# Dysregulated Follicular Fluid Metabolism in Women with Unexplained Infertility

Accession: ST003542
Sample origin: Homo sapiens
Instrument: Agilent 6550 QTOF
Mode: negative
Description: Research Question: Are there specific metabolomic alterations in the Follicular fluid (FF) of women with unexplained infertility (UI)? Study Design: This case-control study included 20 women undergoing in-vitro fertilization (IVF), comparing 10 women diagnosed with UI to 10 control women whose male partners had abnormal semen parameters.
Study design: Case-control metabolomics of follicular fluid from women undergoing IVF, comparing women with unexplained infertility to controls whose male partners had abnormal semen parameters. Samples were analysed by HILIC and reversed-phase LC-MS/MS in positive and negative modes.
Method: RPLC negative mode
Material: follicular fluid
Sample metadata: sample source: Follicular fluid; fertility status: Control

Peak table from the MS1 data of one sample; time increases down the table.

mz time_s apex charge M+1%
240.9912 991 5.7e3 - -
328.9932 991 5.7e3 - -
383.0008 991 5.6e3 - -
405.0009 991 5.6e3 - -
433.0021 991 5.6e3 - -
386.9982 991 5.5e3 - -
314.9931 991 5.5e3 - -
388.9995 991 5.4e3 - -
376.9969 991 5.4e3 - -
434.9996 991 5.3e3 - -
475.0011 991 5.3e3 - -
284.9959 991 5.3e3 - -
272.9961 991 5.2e3 - -
501.0047 991 5.2e3 - -
337.2034 991 5.2e3 - -
200.9975 991 5.2e3 - -
258.9937 991 5.2e3 - -
250.9959 991 5.2e3 - -
384.9978 991 5.1e3 - -
370.9988 991 5.1e3 - -
467.0010 991 5.1e3 - -
214.9940 991 5.0e3 - -
463.0035 991 5.0e3 - -
194.9885 991 5.0e3 - -
294.9917 991 4.8e3 - -
146.9872 991 4.8e3 - -
465.0037 991 4.8e3 - -
513.0052 991 4.7e3 - -
353.1989 991 4.7e3 - -
537.0064 991 4.7e3 - -
579.0095 991 4.7e3 - -
142.9921 991 4.6e3 - -
274.9948 991 4.6e3 - -
270.9814 991 4.5e3 - -
226.9949 991 4.5e3 - -
519.0060 991 4.5e3 - -
260.9952 991 4.5e3 - -
553.0074 991 4.4e3 - -
613.0098 991 4.1e3 - -
541.0047 991 4.1e3 - -
233.0014 991 4.0e3 - -
659.0132 991 3.9e3 - -
689.0156 991 3.7e3 - -
741.0169 991 3.6e3 - -
723.0161 991 3.6e3 - -
212.9974 991 3.5e3 - -
759.0185 991 3.4e3 - -
829.0218 991 3.4e3 - -
128.8912 995 4.4e4 1 12
132.8856 995 1.9e4 - -
153.8677 995 1.5e4 - -
155.9098 995 1.4e4 - -
157.9070 995 1.0e4 - -
155.8648 995 1.0e4 1 18
110.9751 995 6.4e3 - -
144.8689 1000 8.1e4 - -
146.8659 1000 8.1e4 - -
148.8627 1000 2.5e4 - -
134.8931 1000 2.0e4 1 10
256.7656 1000 1.3e4 - -
258.7625 1000 8.6e3 - -
198.8070 1000 8.2e3 - -
254.7683 1000 7.4e3 - -
229.8806 1000 5.0e3 - -
150.8597 1000 4.2e3 - -
200.8038 1000 3.8e3 - -
115.9198 1000 3.4e3 - -
260.7604 1000 3.4e3 - -
197.8072 1004 4.6e5 - -
195.8102 1004 3.8e5 - -
199.8039 1004 2.0e5 - -
160.8410 1004 1.9e5 1 5
164.8354 1004 6.0e4 1 4
172.8377 1004 4.1e4 - -
201.8006 1004 3.8e4 - -
174.8369 1004 3.6e4 1 10
168.8347 1004 2.0e4 - -
193.8140 1004 1.8e4 - -
158.8453 1004 9.7e3 - -
159.8442 1004 6.1e3 - -
196.8098 1004 5.8e3 - -
116.9271 1004 3.9e3 - -
170.8322 1006 2.6e4 - -
156.8943 1017 9.5e3 - -
530.2998 1018 1.3e4 1 27
480.3074 1018 7.8e3 1 31
554.2998 1018 7.3e3 1 27
578.2995 1018 3.3e3 1 34
154.8971 1020 1.3e4 - -
504.3070 1020 3.9e3 1 30
132.8670 1033 3.7e3 - -
134.8644 1038 4.3e3 - -
150.8855 1047 1.3e4 - -
152.8825 1047 1.1e4 - -
132.9196 1050 6.4e3 - -
134.9160 1051 3.7e3 - -
142.9480 1054 4.1e3 - -
174.9202 1059 4.5e3 1 10
156.9538 1060 7.4e3 1 6
192.9301 1060 5.9e3 - -
